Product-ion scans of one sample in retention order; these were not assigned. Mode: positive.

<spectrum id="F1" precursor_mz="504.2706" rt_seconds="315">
<x>96.993 140.144 180.079 289.155 324.850 350.051 351.960 359.826 365.352 389.990 390.254 406.814 428.706 439.224 440.823 442.279 451.180 504.263</x>
<height>24 24 25 19 19 25 21 19 18 25 19 19 23 22 20 20 20 100</height>
</spectrum>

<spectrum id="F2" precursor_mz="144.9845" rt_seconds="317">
<x>103.955 103.971 104.011 105.082 118.966 120.023 121.967 123.965 131.081 131.956</x>
<height>54 24 41 26 51 38 100 53 40 18</height>
</spectrum>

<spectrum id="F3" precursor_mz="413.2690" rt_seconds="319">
<x>119.089 135.079 138.133 147.133 178.994 201.090 217.083 219.092 220.088 231.069 238.111 241.080 250.166 300.114 334.847 339.885 362.223 365.111</x>
<height>39 48 39 42 46 45 39 100 47 38 41 39 39 39 47 42 49 41</height>
</spectrum>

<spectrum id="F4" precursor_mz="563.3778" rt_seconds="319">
<x>127.043 181.079 184.075 189.127 248.987 319.228 334.964 346.866 363.030 397.180 397.355 415.027 419.895 448.832 451.471 472.249 493.216 563.372</x>
<height>22 26 20 19 22 20 23 20 21 19 23 23 19 20 23 22 22 100</height>
</spectrum>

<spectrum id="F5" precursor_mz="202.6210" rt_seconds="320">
<x>114.956 116.949 119.015 132.970 134.943 139.966 145.098 158.967 161.087 167.063 175.966 176.981 179.975 184.072 194.988 197.086 201.040 201.080</x>
<height>23 23 26 33 28 22 26 42 26 29 32 26 45 36 32 30 32 100</height>
</spectrum>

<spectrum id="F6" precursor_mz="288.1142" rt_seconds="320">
<x>119.960 124.113 139.945 143.084 144.990 145.124 147.025 150.092 179.002 186.946 187.101 201.082 202.082 219.096 219.878 231.923 237.098 238.101</x>
<height>41 43 52 40 47 91 44 44 51 39 41 64 70 74 55 45 100 43</height>
</spectrum>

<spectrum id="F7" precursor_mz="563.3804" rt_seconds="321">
<x>133.094 154.926 219.061 250.175 286.845 315.190 324.115 333.160 370.869 375.198 383.895 421.013 449.385 541.659 551.958 561.331 561.375 563.378</x>
<height>15 12 11 11 13 11 15 11 12 11 13 16 12 12 11 16 12 100</height>
</spectrum>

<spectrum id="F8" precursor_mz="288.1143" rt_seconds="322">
<x>132.063 152.984 165.126 183.073 190.160 191.039 198.930 199.201 200.978 201.077 219.090 234.947 245.929 252.963 261.934 267.051 272.109 275.901</x>
<height>39 35 40 65 34 40 34 31 36 34 100 34 44 34 39 37 33 37</height>
</spectrum>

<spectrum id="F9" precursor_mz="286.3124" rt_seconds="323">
<x>98.958 123.058 123.077 134.100 135.079 147.008 153.056 158.103 160.918 183.075 190.160 193.992 196.949 201.078 202.083 227.117 256.101 262.962</x>
<height>56 47 39 45 41 40 47 41 43 76 48 59 49 100 43 42 41 41</height>
</spectrum>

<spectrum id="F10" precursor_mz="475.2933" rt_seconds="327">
<x>161.128 164.917 206.077 215.024 217.127 250.174 275.112 323.145 346.874 354.905 358.378 359.875 367.859 428.846 429.277 441.814 473.197 475.293</x>
<height>38 42 53 36 36 93 39 40 36 34 35 40 38 35 46 34 34 100</height>
</spectrum>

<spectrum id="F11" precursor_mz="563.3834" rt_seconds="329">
<x>177.114 193.080 199.019 254.962 269.176 277.184 278.184 298.916 323.034 335.134 336.142 351.218 403.225 426.796 492.125 506.785 530.618 561.362</x>
<height>48 46 49 52 47 100 51 51 54 53 64 52 53 47 53 47 47 73</height>
</spectrum>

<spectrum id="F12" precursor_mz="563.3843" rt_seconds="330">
<x>111.082 201.989 223.089 236.159 249.132 260.001 277.182 307.151 331.227 351.220 395.121 401.971 417.285 439.262 451.209 480.773 527.102 561.355</x>
<height>43 38 41 40 41 44 48 37 41 38 39 49 42 44 37 44 39 100</height>
</spectrum>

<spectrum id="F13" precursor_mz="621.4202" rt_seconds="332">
<x>164.084 171.022 205.124 244.047 266.109 337.110 351.146 359.248 437.201 446.979 449.722 474.514 481.131 487.812 488.793 511.717 561.223 621.421</x>
<height>40 32 35 33 28 34 34 42 30 28 34 57 37 35 41 32 27 100</height>
</spectrum>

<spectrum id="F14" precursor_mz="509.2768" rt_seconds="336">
<x>150.072 159.055 165.088 180.111 187.060 193.111 257.045 271.195 276.881 319.182 341.178 351.072 373.034 385.027 449.263 458.319 507.257 509.274</x>
<height>23 20 23 29 24 19 20 25 25 19 19 26 20 28 23 24 35 100</height>
</spectrum>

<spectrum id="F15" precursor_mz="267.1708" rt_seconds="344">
<x>53.009 96.084 98.986 107.087 109.063 109.102 119.085 120.089 137.057 167.053 173.923 198.932 200.924 200.947 201.077 202.998 236.952 240.942</x>
<height>38 32 100 35 52 33 50 28 35 35 45 36 37 54 35 39 46 37</height>
</spectrum>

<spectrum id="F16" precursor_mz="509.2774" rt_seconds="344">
<x>95.053 147.081 148.057 152.051 153.130 163.016 185.042 263.202 270.088 278.135 280.017 305.083 393.094 399.338 416.802 440.807 507.259 509.272</x>
<height>17 17 16 21 17 17 16 17 18 17 17 22 21 19 16 18 39 100</height>
</spectrum>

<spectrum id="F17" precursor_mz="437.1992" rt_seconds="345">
<x>137.097 150.062 152.955 183.142 189.100 208.993 303.114 319.047 335.147 359.853 369.181 380.234 381.714 391.285 393.884 418.987 435.273 437.195</x>
<height>25 27 23 27 31 25 23 27 28 25 28 25 27 24 24 24 34 100</height>
</spectrum>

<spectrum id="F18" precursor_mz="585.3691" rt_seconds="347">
<x>104.115 185.081 272.077 295.101 322.147 340.135 349.278 353.945 365.313 380.145 382.060 387.138 400.890 405.117 423.309 424.311 460.964 493.273</x>
<height>33 40 30 33 32 41 60 37 34 34 27 37 40 29 100 57 34 30</height>
</spectrum>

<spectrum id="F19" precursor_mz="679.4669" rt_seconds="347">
<x>135.125 164.077 183.099 207.153 217.195 261.219 360.203 412.853 437.189 452.288 503.828 535.290 544.818 547.679 548.294 590.890 597.960 677.450</x>
<height>88 78 74 67 74 88 76 66 67 84 100 69 71 66 95 67 69 91</height>
</spectrum>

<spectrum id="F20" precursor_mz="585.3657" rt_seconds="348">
<x>76.091 109.065 109.106 123.084 157.096 176.124 184.078 199.036 278.114 317.034 362.095 365.332 423.320 437.170 457.926 487.838 491.150 504.820</x>
<height>47 45 67 46 45 43 48 63 49 45 46 69 100 47 46 51 56 48</height>
</spectrum>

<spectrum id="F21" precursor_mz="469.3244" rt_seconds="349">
<x>111.082 124.122 175.117 193.083 215.126 236.152 353.410 359.272 363.205 394.765 408.875 411.345 415.360 421.917 441.095 458.740 464.226 466.571</x>
<height>83 74 86 97 76 79 74 81 95 83 90 95 76 84 100 76 78 86</height>
</spectrum>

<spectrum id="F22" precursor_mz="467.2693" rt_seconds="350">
<x>131.085 149.023 157.103 161.095 175.958 187.148 253.074 255.172 266.970 294.930 316.924 337.029 350.878 378.265 398.403 409.830 438.357 465.267</x>
<height>100 75 45 45 48 43 45 43 57 50 65 44 46 49 49 45 46 47</height>
</spectrum>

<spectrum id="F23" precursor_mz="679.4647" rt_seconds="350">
<x>197.081 259.129 297.105 312.085 337.263 377.054 411.007 413.258 417.367 435.362 438.197 438.899 467.138 474.818 504.986 584.723 666.171 679.460</x>
<height>22 19 21 23 18 27 23 19 18 18 22 22 23 22 20 22 19 100</height>
</spectrum>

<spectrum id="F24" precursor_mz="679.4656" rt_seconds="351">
<x>121.096 155.089 163.069 185.127 225.073 289.148 290.131 349.199 354.271 437.186 445.192 563.214 568.754 572.796 593.888 624.694 676.340 679.459</x>
<height>9 8 14 14 8 10 9 10 11 11 9 10 9 10 11 10 10 100</height>
</spectrum>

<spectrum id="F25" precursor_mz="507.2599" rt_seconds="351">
<x>98.102 141.996 145.050 153.058 163.114 171.209 176.997 249.113 312.853 322.140 323.234 341.184 341.237 393.224 436.446 461.764 480.926 504.530</x>
<height>66 69 73 68 63 66 59 100 70 69 92 70 65 59 69 63 63 62</height>
</spectrum>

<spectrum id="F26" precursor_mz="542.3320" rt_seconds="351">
<x>97.066 111.046 123.082 184.074 258.105 266.141 296.145 301.146 345.241 368.974 376.985 378.807 397.141 425.066 451.861 454.878 465.251 481.153</x>
<height>15 19 16 100 15 18 17 16 18 18 18 22 16 16 18 16 15 15</height>
</spectrum>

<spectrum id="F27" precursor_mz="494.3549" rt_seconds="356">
<x>115.084 127.940 147.003 162.110 174.136 210.088 226.886 235.834 236.150 276.074 285.061 307.168 350.826 382.885 383.154 448.744 476.341 494.350</x>
<height>37 35 33 42 34 37 33 41 61 37 36 41 33 36 41 33 37 100</height>
</spectrum>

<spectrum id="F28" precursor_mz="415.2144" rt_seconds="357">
<x>103.056 107.087 119.085 120.093 133.062 134.065 135.080 173.108 185.089 231.100 231.175 236.070 236.153 243.091 263.214 274.881 275.902 297.163</x>
<height>28 31 100 28 76 28 28 30 28 29 31 35 28 56 39 33 29 29</height>
</spectrum>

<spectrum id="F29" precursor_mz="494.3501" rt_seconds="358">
<x>137.054 163.071 185.130 218.137 236.150 237.157 238.151 239.067 246.985 247.169 297.867 301.125 323.230 353.829 404.252 419.402 477.328 494.348</x>
<height>22 22 27 22 100 22 22 21 20 21 20 22 21 22 23 25 23 43</height>
</spectrum>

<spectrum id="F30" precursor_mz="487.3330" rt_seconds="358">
<x>104.103 109.100 119.089 131.093 147.117 177.098 191.180 198.887 199.111 201.122 217.195 218.125 235.205 302.924 352.303 380.075 388.369 393.824</x>
<height>71 79 82 79 85 71 74 74 68 87 100 74 76 68 73 74 89 68</height>
</spectrum>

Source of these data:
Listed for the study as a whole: Acropora, Porites
Mass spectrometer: maXis
Preparation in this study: Tissue discs extracted in 70% methanol/30% water; Bruker maXis qTOF, water-acetonitrile gradient with 0.1% formic acid, 0.5 ml/min, positive mode data-dependent MS/MS.
Study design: Coral holobionts on remote reef islands were sampled along transects across the interface with competing algae or other corals. Samples A to E run from coral, through the interaction zone, into the competitor. The study tests how self versus non-self interactions change the coral metabolome.
Material: coral or algae tissue disc
Method: maXis qTOF positive mode
Transect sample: E
Setting: Malden island
Extract: 70% methanol
Dataset: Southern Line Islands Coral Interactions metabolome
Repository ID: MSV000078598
